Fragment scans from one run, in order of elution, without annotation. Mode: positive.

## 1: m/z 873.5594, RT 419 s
```text
194.982  58
274.957  11
299.246  11
509.453  17
573.216  17
703.448  16
704.452  8
725.442  6
871.480  7
873.559  999
```

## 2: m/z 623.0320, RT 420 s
```text
125.965  39
287.935  48
289.931  77
290.915  41
291.926  41
331.944  127
333.939  43
351.952  82
353.946  46
373.956  40
393.964  237
413.971  161
415.967  149
455.983  198
457.981  59
475.990  259
477.985  408
478.985  41
540.004  999
541.007  107
558.015  331
623.031  918
```

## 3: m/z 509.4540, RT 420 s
```text
67.018  73
71.051  59
81.035  103
85.067  104
95.053  321
96.058  80
97.072  66
109.072  186
110.073  63
111.051  49
111.090  123
123.089  180
137.107  160
151.126  168
207.196  68
211.185  53
256.249  225
283.250  266
507.324  50
509.454  999
```

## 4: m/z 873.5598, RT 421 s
```text
194.983  97
198.954  9
274.959  18
299.248  22
300.252  6
509.451  23
510.452  12
573.218  19
574.224  8
703.453  38
704.454  15
725.436  19
726.436  8
871.467  7
873.559  999
```

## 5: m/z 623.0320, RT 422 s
```text
125.964  36
269.924  42
289.930  60
329.948  46
331.943  114
333.939  42
351.952  94
353.948  44
373.957  40
393.964  225
395.961  42
413.970  156
415.966  123
455.984  192
457.980  53
475.989  236
477.985  359
478.982  37
540.004  999
541.006  83
558.015  332
623.032  884
```

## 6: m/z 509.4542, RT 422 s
```text
71.051  59
81.037  81
83.054  147
85.068  96
95.055  433
97.069  87
102.061  50
109.071  215
111.087  109
123.089  190
125.105  59
137.105  87
151.126  60
207.192  54
211.188  71
256.248  222
283.249  117
284.252  71
507.278  48
507.325  66
509.451  999
```

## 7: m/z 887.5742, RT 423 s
```text
194.985  13
370.264  6
717.466  7
725.433  9
887.575  999
```

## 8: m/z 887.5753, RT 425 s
```text
887.575  999
```

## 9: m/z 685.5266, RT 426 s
```text
95.055  155
97.070  72
108.999  226
109.072  97
111.089  118
123.089  141
125.105  107
127.012  148
137.106  111
151.123  80
183.045  101
201.057  101
207.191  84
225.204  86
299.247  999
300.251  267
327.242  150
369.255  998
370.257  280
509.455  108
510.456  478
511.460  132
```

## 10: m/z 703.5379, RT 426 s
```text
84.996  88
95.054  107
97.070  68
108.999  148
109.072  158
111.088  130
123.090  124
125.106  71
127.013  186
137.107  138
145.025  393
151.124  93
194.983  718
207.192  179
225.205  213
243.217  92
299.246  227
369.255  999
370.260  261
387.266  294
388.270  94
509.453  141
```

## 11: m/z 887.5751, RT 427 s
```text
887.574  999
```

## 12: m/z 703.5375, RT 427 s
```text
84.995  99
95.054  140
96.998  85
97.070  94
108.999  186
109.072  131
111.088  146
123.089  168
125.106  82
127.012  208
137.107  188
145.025  468
151.124  111
194.984  451
207.192  211
225.204  215
243.216  88
299.246  245
369.256  999
370.259  279
387.266  363
388.271  117
```

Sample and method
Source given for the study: Skin microbe isolates
Acquired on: impact HD
Preparation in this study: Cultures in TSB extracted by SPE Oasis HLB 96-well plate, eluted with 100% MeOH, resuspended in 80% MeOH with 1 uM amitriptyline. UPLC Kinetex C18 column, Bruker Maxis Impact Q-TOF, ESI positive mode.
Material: culture extract of skin isolate
Setting: human skin isolate
Medium: TSB
Extract: SPE HLB, 100% MeOH elution
Project: Human Skin Microbiome Isolates
Tags: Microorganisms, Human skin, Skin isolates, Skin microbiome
